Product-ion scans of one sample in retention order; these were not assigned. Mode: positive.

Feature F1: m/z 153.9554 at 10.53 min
mz | 85.941 | 90.947 | 108.957 | 112.967 | 113.963 | 114.962 | 125.964 | 126.024 | 127.976 | 130.970 | 131.973 | 136.929 | 148.031 | 148.972
Abund | 235 | 135 | 130 | 130 | 621 | 187 | 139 | 139 | 130 | 143 | 999 | 100 | 152 | 100

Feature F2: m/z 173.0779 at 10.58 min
mz | 89.942 | 92.969 | 122.018 | 125.963 | 127.979 | 130.964 | 131.966 | 143.978 | 148.977 | 149.941 | 149.958 | 150.013 | 155.971 | 173.078
Abund | 36 | 38 | 72 | 37 | 34 | 37 | 30 | 31 | 118 | 38 | 30 | 190 | 32 | 999

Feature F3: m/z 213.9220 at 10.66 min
mz | 84.957 | 125.987 | 143.996 | 167.919 | 168.920 | 169.933 | 185.932 | 186.185 | 186.932 | 189.959 | 201.926 | 203.938 | 210.935 | 213.919
Abund | 387 | 311 | 194 | 275 | 265 | 652 | 352 | 224 | 357 | 250 | 255 | 418 | 224 | 999

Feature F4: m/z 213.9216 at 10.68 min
mz | 84.957 | 102.973 | 116.972 | 125.987 | 134.978 | 143.993 | 152.041 | 162.003 | 169.936 | 183.916 | 203.940 | 207.941 | 211.937 | 213.920
Abund | 347 | 223 | 212 | 452 | 311 | 476 | 235 | 588 | 259 | 394 | 681 | 294 | 241 | 999

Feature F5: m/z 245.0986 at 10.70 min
mz | 113.962 | 115.981 | 144.914 | 151.975 | 178.892 | 181.938 | 192.920 | 203.920 | 204.816 | 207.136 | 211.894 | 222.904 | 232.931 | 245.099
Abund | 64 | 86 | 66 | 88 | 70 | 80 | 80 | 121 | 76 | 74 | 66 | 80 | 78 | 999

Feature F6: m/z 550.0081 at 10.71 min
mz | 113.962 | 115.959 | 133.968 | 151.979 | 229.921 | 247.932 | 341.928 | 480.992 | 499.763 | 526.994 | 527.996 | 529.010 | 536.998 | 538.503
Abund | 191 | 450 | 999 | 503 | 214 | 380 | 136 | 200 | 125 | 358 | 182 | 129 | 138 | 142

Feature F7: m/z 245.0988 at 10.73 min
mz | 131.978 | 153.957 | 159.966 | 160.963 | 165.971 | 176.990 | 178.960 | 199.926 | 205.941 | 208.919 | 223.033 | 240.939 | 242.878 | 245.098
Abund | 96 | 77 | 77 | 104 | 88 | 88 | 80 | 104 | 74 | 104 | 99 | 91 | 91 | 999

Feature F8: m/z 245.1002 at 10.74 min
mz | 129.955 | 146.975 | 160.885 | 168.988 | 188.996 | 196.925 | 197.064 | 205.925 | 209.935 | 222.850 | 226.899 | 233.913 | 235.909 | 245.098
Abund | 73 | 102 | 89 | 67 | 63 | 69 | 63 | 63 | 73 | 99 | 80 | 65 | 104 | 999

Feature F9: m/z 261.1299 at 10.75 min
mz | 162.898 | 168.928 | 178.954 | 199.166 | 201.921 | 210.024 | 214.974 | 237.947 | 240.912 | 240.931 | 255.927 | 256.921 | 259.118 | 261.130
Abund | 125 | 164 | 85 | 162 | 102 | 90 | 92 | 199 | 127 | 97 | 102 | 87 | 97 | 999

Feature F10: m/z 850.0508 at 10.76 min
mz | 243.943 | 245.936 | 246.926 | 247.933 | 256.962 | 315.945 | 319.929 | 342.939 | 543.960 | 675.981 | 808.005 | 808.999 | 809.993 | 850.058
Abund | 42 | 65 | 89 | 83 | 47 | 41 | 42 | 42 | 47 | 125 | 999 | 230 | 57 | 83

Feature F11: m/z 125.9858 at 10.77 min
mz | 84.960 | 102.970 | 114.973 | 116.972
Abund | 999 | 104 | 77 | 170

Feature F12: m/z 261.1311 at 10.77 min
mz | 137.132 | 172.084 | 173.810 | 198.987 | 203.924 | 204.941 | 214.926 | 216.007 | 219.933 | 221.016 | 245.897 | 255.916 | 258.866 | 261.127
Abund | 101 | 124 | 103 | 89 | 84 | 80 | 72 | 87 | 133 | 117 | 89 | 103 | 89 | 999

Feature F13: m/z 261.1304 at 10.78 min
mz | 116.904 | 167.936 | 170.878 | 171.075 | 226.890 | 229.934 | 234.927 | 236.904 | 237.905 | 237.949 | 245.946 | 253.212 | 259.153 | 261.130
Abund | 80 | 134 | 76 | 76 | 264 | 101 | 78 | 80 | 74 | 74 | 85 | 94 | 123 | 999

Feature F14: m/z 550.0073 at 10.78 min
mz | 95.009 | 115.959 | 133.970 | 151.981 | 184.949 | 247.932 | 319.927 | 341.938 | 433.937 | 435.233 | 470.990 | 526.995 | 527.984 | 536.987
Abund | 133 | 477 | 999 | 515 | 139 | 334 | 129 | 146 | 139 | 129 | 325 | 243 | 131 | 141

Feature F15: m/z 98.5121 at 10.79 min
mz | 86.005 | 87.005 | 87.031 | 87.060 | 88.951 | 90.949 | 96.009 | 97.007
Abund | 65 | 697 | 26 | 24 | 26 | 66 | 999 | 20

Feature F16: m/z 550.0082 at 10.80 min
mz | 92.946 | 115.959 | 131.976 | 133.971 | 151.979 | 247.934 | 266.928 | 450.463 | 470.981 | 496.485 | 517.822 | 526.990 | 527.500 | 527.989
Abund | 140 | 179 | 246 | 999 | 280 | 287 | 169 | 152 | 290 | 154 | 145 | 555 | 326 | 384

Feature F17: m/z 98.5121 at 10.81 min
mz | 86.938 | 86.978 | 87.005 | 95.011 | 96.009 | 97.010
Abund | 23 | 21 | 801 | 56 | 999 | 47

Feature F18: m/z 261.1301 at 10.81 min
mz | 153.955 | 204.028 | 205.929 | 210.990 | 217.918 | 221.082 | 222.905 | 223.914 | 226.960 | 227.903 | 244.899 | 253.876 | 254.957 | 261.127
Abund | 162 | 96 | 146 | 112 | 143 | 109 | 96 | 118 | 87 | 96 | 87 | 103 | 87 | 999

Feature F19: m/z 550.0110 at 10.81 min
mz | 115.960 | 133.969 | 151.984 | 168.949 | 212.911 | 265.944 | 339.936 | 453.947 | 471.981 | 478.559 | 498.238 | 523.960 | 526.998 | 527.996
Abund | 253 | 999 | 282 | 165 | 160 | 200 | 180 | 200 | 200 | 157 | 157 | 183 | 598 | 200

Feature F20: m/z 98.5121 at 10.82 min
mz | 87.005 | 90.948 | 95.011 | 96.010 | 97.010
Abund | 590 | 76 | 84 | 999 | 23

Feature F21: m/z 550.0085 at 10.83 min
mz | 115.959 | 117.955 | 133.970 | 151.980 | 185.949 | 246.922 | 247.929 | 415.490 | 440.466 | 471.985 | 481.003 | 526.994 | 537.019 | 537.510
Abund | 904 | 151 | 999 | 289 | 192 | 153 | 217 | 153 | 143 | 156 | 176 | 455 | 212 | 164

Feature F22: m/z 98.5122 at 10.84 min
mz | 87.004 | 90.947 | 95.015 | 95.928 | 96.009 | 97.012
Abund | 594 | 74 | 80 | 22 | 999 | 31

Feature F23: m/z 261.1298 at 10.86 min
mz | 79.057 | 107.015 | 136.954 | 178.993 | 182.940 | 201.991 | 203.922 | 204.888 | 207.923 | 214.929 | 237.975 | 255.917 | 259.121 | 261.128
Abund | 78 | 122 | 78 | 78 | 78 | 73 | 85 | 85 | 122 | 73 | 92 | 95 | 122 | 999

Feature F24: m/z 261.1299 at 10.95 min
mz | 84.961 | 152.931 | 196.977 | 211.986 | 216.936 | 231.834 | 231.905 | 233.074 | 237.911 | 237.950 | 254.849 | 254.950 | 259.126 | 261.130
Abund | 127 | 71 | 93 | 95 | 71 | 73 | 115 | 124 | 78 | 129 | 93 | 93 | 141 | 999

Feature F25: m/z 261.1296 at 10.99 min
mz | 82.042 | 154.939 | 168.930 | 173.994 | 194.014 | 197.941 | 199.173 | 207.942 | 217.919 | 223.919 | 236.951 | 255.923 | 259.117 | 261.129
Abund | 104 | 65 | 75 | 77 | 73 | 86 | 69 | 75 | 69 | 82 | 69 | 82 | 122 | 999

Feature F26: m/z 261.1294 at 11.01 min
mz | 127.976 | 143.878 | 181.940 | 216.934 | 217.955 | 218.916 | 222.911 | 226.034 | 231.913 | 233.905 | 234.994 | 236.937 | 245.182 | 261.129
Abund | 149 | 131 | 164 | 127 | 124 | 153 | 127 | 182 | 120 | 171 | 153 | 233 | 138 | 999

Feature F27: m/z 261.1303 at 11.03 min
mz | 105.068 | 118.940 | 143.891 | 162.927 | 170.943 | 175.985 | 195.973 | 208.885 | 214.932 | 217.066 | 222.263 | 248.908 | 254.957 | 261.131
Abund | 151 | 140 | 158 | 154 | 287 | 121 | 143 | 140 | 250 | 151 | 176 | 125 | 136 | 999

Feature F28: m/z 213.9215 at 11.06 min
mz | 125.982 | 131.931 | 139.126 | 143.991 | 162.007 | 167.949 | 180.014 | 184.925 | 186.937 | 202.980 | 203.939 | 204.953 | 209.946 | 213.919
Abund | 104 | 204 | 115 | 104 | 221 | 112 | 109 | 123 | 126 | 101 | 185 | 126 | 126 | 999

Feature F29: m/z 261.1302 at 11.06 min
mz | 117.907 | 156.971 | 161.049 | 170.941 | 197.917 | 205.944 | 214.931 | 219.936 | 237.937 | 251.917 | 253.893 | 254.950 | 259.104 | 261.129
Abund | 59 | 57 | 64 | 59 | 57 | 75 | 156 | 83 | 110 | 114 | 88 | 96 | 72 | 999

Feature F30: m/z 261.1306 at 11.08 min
mz | 128.981 | 129.878 | 160.911 | 163.070 | 170.936 | 179.016 | 201.944 | 220.932 | 224.898 | 226.899 | 231.900 | 237.967 | 245.906 | 261.130
Abund | 78 | 78 | 70 | 88 | 68 | 70 | 80 | 73 | 98 | 103 | 70 | 123 | 118 | 999

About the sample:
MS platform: maXis
Study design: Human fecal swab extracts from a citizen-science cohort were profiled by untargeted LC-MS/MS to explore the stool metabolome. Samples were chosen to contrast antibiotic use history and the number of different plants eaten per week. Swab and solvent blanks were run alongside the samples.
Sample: run type: blank
Data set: AMG 500 09202016
Tags: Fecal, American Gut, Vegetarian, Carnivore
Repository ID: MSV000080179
